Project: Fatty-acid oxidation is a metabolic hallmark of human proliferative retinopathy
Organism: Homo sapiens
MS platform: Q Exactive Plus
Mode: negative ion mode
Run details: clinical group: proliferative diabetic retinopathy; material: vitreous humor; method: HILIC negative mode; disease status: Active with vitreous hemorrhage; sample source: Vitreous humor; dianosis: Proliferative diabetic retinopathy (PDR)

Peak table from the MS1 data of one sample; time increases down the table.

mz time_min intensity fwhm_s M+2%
195.025 4.28 1.6e5 5 -
498.315 4.28 1.4e5 2 -
528.355 4.28 1.4e5 2 -
283.029 4.28 1.4e5 4 -
427.019 4.28 5.3e5 14 -
141.028 4.28 3.3e5 7 -
420.265 4.28 2.4e5 31 -
141.001 4.28 1.5e5 6 -
385.008 4.28 1.4e5 4 -
515.322 4.28 1.3e5 2 -
84.991 4.28 1.3e5 4 -
257.046 4.29 7.2e5 19 -
141.071 4.29 2.0e5 14 -
447.276 4.29 1.5e5 5 -
149.046 4.29 1.3e6 3 -
105.019 4.29 1.2e6 1 -
212.086 4.29 3.8e5 27 -
464.310 4.29 1.6e5 7 -
567.356 4.29 1.3e5 8 -
441.035 4.29 1.3e5 3 -
196.073 4.30 1.6e6 5 -
181.010 4.30 1.3e6 39 -
485.313 4.30 1.2e6 30 -
449.292 4.30 9.8e5 29 -
129.056 4.30 8.7e5 5 -
364.239 4.30 6.4e5 30 -
132.030 4.30 4.5e5 5 -
581.371 4.30 2.8e5 20 -
453.287 4.30 1.6e5 6 -
568.387 4.30 1.4e5 8 -
289.073 4.30 1.4e5 9 -
174.993 4.30 1.4e5 2 -
114.020 4.30 1.3e5 3 -
141.070 4.30 1.7e5 7 -
112.986 4.30 1.6e5 11 -
85.027 4.30 1.5e5 9 -
174.059 4.31 3.2e5 32 -
272.089 4.31 1.8e5 4 -
619.348 4.31 1.4e5 3 -
141.011 4.31 1.4e6 4 -
201.038 4.32 3.3e5 5 -
515.300 4.32 1.9e5 4 -
119.017 4.32 9.8e5 9 -
235.112 4.32 2.6e5 14 -
450.323 4.32 2.4e5 19 -
513.328 4.32 1.6e5 4 -
203.018 4.32 1.5e5 3 -
141.011 4.33 1.3e6 4 -
119.035 4.33 1.1e6 3 -
157.012 4.33 7.2e5 13 -
75.009 4.33 5.4e5 8 -
187.023 4.33 2.6e5 5 -
617.349 4.33 2.3e5 7 -
128.005 4.33 2.1e5 10 -
469.289 4.33 2.0e5 12 -
382.249 4.33 1.4e5 3 -
141.024 4.33 1.2e6 3 -
425.292 4.33 6.8e5 30 -
141.026 4.33 3.6e5 12 -
117.019 4.33 2.1e5 3 -
439.307 4.33 2.1e5 8 -
553.338 4.33 1.8e5 4 -
392.234 4.33 1.8e5 2 -
391.258 4.33 1.7e5 2 -
317.021 4.33 1.5e5 9 -
347.212 4.33 1.2e5 2 -
495.304 4.34 2.7e5 12 -
424.260 4.34 1.4e5 8 -
178.087 4.34 1.2e5 6 -
414.255 4.35 3.0e5 19 -
492.334 4.35 1.5e5 3 -
191.056 4.35 1.0e6 4 -
450.294 4.35 2.8e5 22 -
83.036 4.36 1.2e5 1 -
523.328 4.36 2.2e5 20 -
349.191 4.36 1.4e5 2 -
129.056 4.37 8.2e5 2 -
475.307 4.37 2.9e5 31 -
442.271 4.37 2.2e5 14 -
506.302 4.37 1.5e5 1 -
643.365 4.37 1.4e5 3 -
481.318 4.37 3.8e5 28 -
175.035 4.37 2.5e5 11 -
278.154 4.37 2.3e5 18 -
480.287 4.37 1.9e5 1 -
454.271 4.37 1.5e5 10 -
365.223 4.38 6.0e5 30 -
580.387 4.38 1.5e5 3 -
163.025 4.38 6.1e5 6 -
215.074 4.38 2.9e5 42 -
599.381 4.38 2.4e5 15 -
85.029 4.38 1.6e5 4 -
304.170 4.38 1.6e5 9 -
129.019 4.38 1.1e6 6 -
174.041 4.38 6.7e5 6 -
471.297 4.38 3.3e5 18 -
509.313 4.38 1.8e5 1 -
141.012 4.39 1.3e6 3 -
212.066 4.39 3.5e5 3 -
163.061 4.39 1.3e5 2 -
299.117 4.39 4.7e5 30 -
140.964 4.39 1.6e5 5 -
673.377 4.39 1.4e5 3 -
119.017 4.40 9.5e5 3 -
103.004 4.40 3.5e5 6 -
147.030 4.40 2.4e5 5 -
108.996 4.41 9.8e5 7 -
435.276 4.41 4.4e5 29 -
267.090 4.41 2.5e5 32 -
431.281 4.41 2.2e5 12 -
287.098 4.41 1.3e5 4 -
141.012 4.41 1.2e6 12 -
494.302 4.41 8.6e5 32 -
129.056 4.41 8.3e5 3 -
192.070 4.41 6.2e5 31 -
497.313 4.41 5.5e5 22 -
383.234 4.41 1.6e5 12 -
568.387 4.42 1.4e5 3 -
161.046 4.42 1.3e5 4 -
149.046 4.42 5.7e5 5 -
212.067 4.42 3.1e5 4 -
121.030 4.42 1.7e5 11 -
94.981 4.42 1.5e6 6 -
537.343 4.42 6.8e5 32 -
476.339 4.42 3.2e5 31 -
691.388 4.42 2.4e5 6 -
203.018 4.42 1.6e5 1 -
71.014 4.42 1.5e5 2 -
418.249 4.42 1.5e5 2 -
117.019 4.42 1.4e5 5 -
261.127 4.43 1.6e5 4 -
457.297 4.43 1.2e5 4 -
283.029 4.43 1.6e5 10 -
447.275 4.43 1.5e5 7 -
307.028 4.44 1.4e5 1 -
212.065 4.44 4.3e5 18 -
175.035 4.44 2.6e5 4 -
217.033 4.45 6.3e5 5 -
141.001 4.45 1.4e5 6 -
71.014 4.45 1.3e5 1 -
141.030 4.45 1.4e5 1 -
94.981 4.46 1.5e6 1 -
212.067 4.46 2.7e5 4 -
142.023 4.46 2.4e5 11 -
519.333 4.46 1.3e5 2 -
225.080 4.47 4.8e5 32 -
406.250 4.47 3.3e5 24 -
382.249 4.47 1.3e5 4 -
607.386 4.47 1.3e5 2 -
321.196 4.48 1.7e5 2 -
513.329 4.48 1.6e5 6 -
538.346 4.48 2.4e5 6 -
450.276 4.48 2.3e5 17 -
306.149 4.48 1.7e5 3 -
391.258 4.48 1.3e5 5 -
94.981 4.49 1.6e6 2 -
108.996 4.49 1.0e6 3 -
357.170 4.49 3.7e5 10 -
432.265 4.49 2.6e5 4 -
418.249 4.49 1.6e5 4 -
580.387 4.49 1.4e5 5 -
349.192 4.49 1.3e5 2 -
507.295 4.49 1.2e5 3 -
175.051 4.49 2.5e5 6 -
228.105 4.49 1.8e5 7 -
155.046 4.49 5.2e5 5 -
213.086 4.50 4.6e5 8 -
494.320 4.50 2.2e5 16 -
383.233 4.50 1.6e5 4 -
273.241 4.50 1.6e5 2 -
169.012 4.50 1.3e5 2 -
209.073 4.51 2.3e5 16 -
199.107 4.51 2.2e5 6 -
75.009 4.51 1.9e5 3 -
185.091 4.51 1.9e5 4 -
539.323 4.51 1.5e5 8 -
597.413 4.51 1.5e5 4 -
227.101 4.51 1.7e6 9 -
131.083 4.51 1.6e6 4 -
309.105 4.51 2.3e5 7 -
371.186 4.51 1.3e5 6 -
289.072 4.51 1.3e5 4 -
467.302 4.52 6.6e5 30 -
426.294 4.52 1.5e5 2 -
141.011 4.52 9.8e5 5 -
554.372 4.52 3.7e5 29 -
181.051 4.52 3.8e5 6 -
169.017 4.52 3.6e5 33 -
99.006 4.55 1.7e6 4 -
250.108 4.55 2.7e5 41 -
460.315 4.55 1.5e5 2 -
464.310 4.55 1.4e5 1 -
511.274 4.55 1.3e5 8 -
175.035 4.56 2.8e5 6 -
85.027 4.56 1.6e5 9 -
309.083 4.56 1.3e5 4 -
141.028 4.56 1.7e5 3 -
382.202 4.56 1.5e5 2 -
76.970 4.56 6.3e5 15 -
116.072 4.56 2.4e5 21 -
